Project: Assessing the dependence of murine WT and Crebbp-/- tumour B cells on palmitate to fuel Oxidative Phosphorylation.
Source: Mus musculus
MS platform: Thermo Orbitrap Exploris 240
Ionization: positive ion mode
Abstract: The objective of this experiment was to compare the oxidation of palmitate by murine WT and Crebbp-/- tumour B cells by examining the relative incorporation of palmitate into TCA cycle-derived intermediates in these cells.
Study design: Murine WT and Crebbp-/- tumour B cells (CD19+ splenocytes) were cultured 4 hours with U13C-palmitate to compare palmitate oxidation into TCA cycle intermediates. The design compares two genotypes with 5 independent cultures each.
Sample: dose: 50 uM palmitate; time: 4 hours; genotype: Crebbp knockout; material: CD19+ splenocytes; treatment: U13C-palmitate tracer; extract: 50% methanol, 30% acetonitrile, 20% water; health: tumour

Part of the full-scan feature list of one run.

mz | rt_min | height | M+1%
90.067 | 1.32 | 1.1e6 | -
373.295 | 1.32 | 1.0e6 | -
87.288 | 1.32 | 9.8e5 | -
751.627 | 1.32 | 9.4e5 | 31
528.411 | 1.32 | 6.7e5 | -
88.736 | 1.32 | 6.7e5 | -
773.591 | 1.32 | 6.4e5 | -
790.575 | 1.32 | 5.2e5 | 62
798.602 | 1.32 | 5.1e5 | 48
90.179 | 1.32 | 4.9e5 | -
263.684 | 1.32 | 4.8e5 | -
514.395 | 1.32 | 4.6e5 | -
616.463 | 1.32 | 4.1e5 | -
586.453 | 1.32 | 3.9e5 | -
90.066 | 1.32 | 3.3e5 | -
734.528 | 1.32 | 3.1e5 | -
564.296 | 1.32 | 3.0e5 | -
190.148 | 1.32 | 2.9e5 | -
791.690 | 1.32 | 2.8e5 | -
738.507 | 1.32 | 2.6e5 | -
195.644 | 1.32 | 2.3e5 | -
86.728 | 1.32 | 1.9e5 | -
794.569 | 1.34 | 1.1e6 | -
82.956 | 1.34 | 8.3e5 | -
484.385 | 1.34 | 7.8e5 | 34
440.358 | 1.34 | 7.1e5 | -
720.554 | 1.34 | 6.9e5 | 51
770.568 | 1.34 | 6.9e5 | 46
742.575 | 1.34 | 6.5e5 | 68
533.281 | 1.34 | 5.9e5 | -
279.159 | 1.34 | 5.8e5 | -
781.595 | 1.34 | 5.5e5 | -
498.400 | 1.34 | 5.3e5 | -
691.530 | 1.34 | 4.7e5 | -
414.228 | 1.34 | 4.5e5 | -
226.993 | 1.34 | 4.2e5 | -
678.507 | 1.34 | 3.5e5 | -
300.199 | 1.34 | 3.3e5 | -
829.665 | 1.35 | 1.1e6 | -
765.674 | 1.35 | 1.0e6 | -
426.343 | 1.35 | 6.3e5 | -
470.369 | 1.35 | 5.4e5 | -
454.374 | 1.35 | 5.1e5 | -
184.073 | 1.35 | 4.1e5 | -
103.803 | 1.35 | 3.8e5 | -
602.448 | 1.35 | 3.7e5 | -
446.254 | 1.35 | 3.6e5 | -
728.560 | 1.35 | 3.6e5 | -
84.062 | 1.35 | 3.4e5 | -
86.069 | 1.35 | 3.0e5 | -
822.599 | 1.35 | 2.7e5 | -
740.558 | 1.35 | 2.1e5 | -
772.587 | 1.37 | 1.2e6 | -
722.593 | 1.37 | 1.1e6 | 31
747.574 | 1.37 | 9.5e5 | 34
805.558 | 1.37 | 9.1e5 | -
754.576 | 1.37 | 9.1e5 | -
823.641 | 1.37 | 8.1e5 | -
839.636 | 1.37 | 7.9e5 | 38
804.662 | 1.37 | 7.8e5 | 31
705.526 | 1.37 | 7.4e5 | -
348.311 | 1.37 | 6.9e5 | -
87.512 | 1.37 | 6.9e5 | -
396.332 | 1.37 | 6.8e5 | -
387.311 | 1.37 | 6.5e5 | -
862.632 | 1.37 | 6.5e5 | -
84.509 | 1.37 | 6.3e5 | -
405.321 | 1.37 | 5.5e5 | -
359.316 | 1.37 | 5.0e5 | -
84.733 | 1.37 | 3.8e5 | -
81.619 | 1.37 | 3.7e5 | -
85.399 | 1.37 | 3.6e5 | -
82.732 | 1.37 | 3.5e5 | -
189.644 | 1.37 | 3.4e5 | -
704.559 | 1.37 | 3.3e5 | -
864.648 | 1.37 | 3.1e5 | -
78.504 | 1.37 | 2.9e5 | -
83.179 | 1.37 | 2.3e5 | -
821.590 | 1.37 | 1.8e5 | -
763.659 | 1.38 | 1.2e6 | -
460.270 | 1.38 | 1.0e6 | 38
295.118 | 1.38 | 9.8e5 | -
718.540 | 1.38 | 9.7e5 | -
784.643 | 1.38 | 9.2e5 | 64
796.585 | 1.38 | 9.1e5 | -
404.220 | 1.38 | 8.8e5 | -
81.507 | 1.38 | 8.3e5 | -
766.576 | 1.38 | 8.3e5 | 60
376.342 | 1.38 | 7.6e5 | -
814.686 | 1.38 | 5.0e5 | -
542.427 | 1.38 | 4.9e5 | -
729.591 | 1.38 | 4.8e5 | -
410.348 | 1.38 | 4.7e5 | -
473.265 | 1.38 | 4.3e5 | -
398.205 | 1.38 | 4.2e5 | -
797.536 | 1.38 | 4.1e5 | -
352.306 | 1.38 | 4.0e5 | -
382.317 | 1.38 | 4.0e5 | -
87.399 | 1.38 | 4.0e5 | -
779.649 | 1.38 | 4.0e5 | -
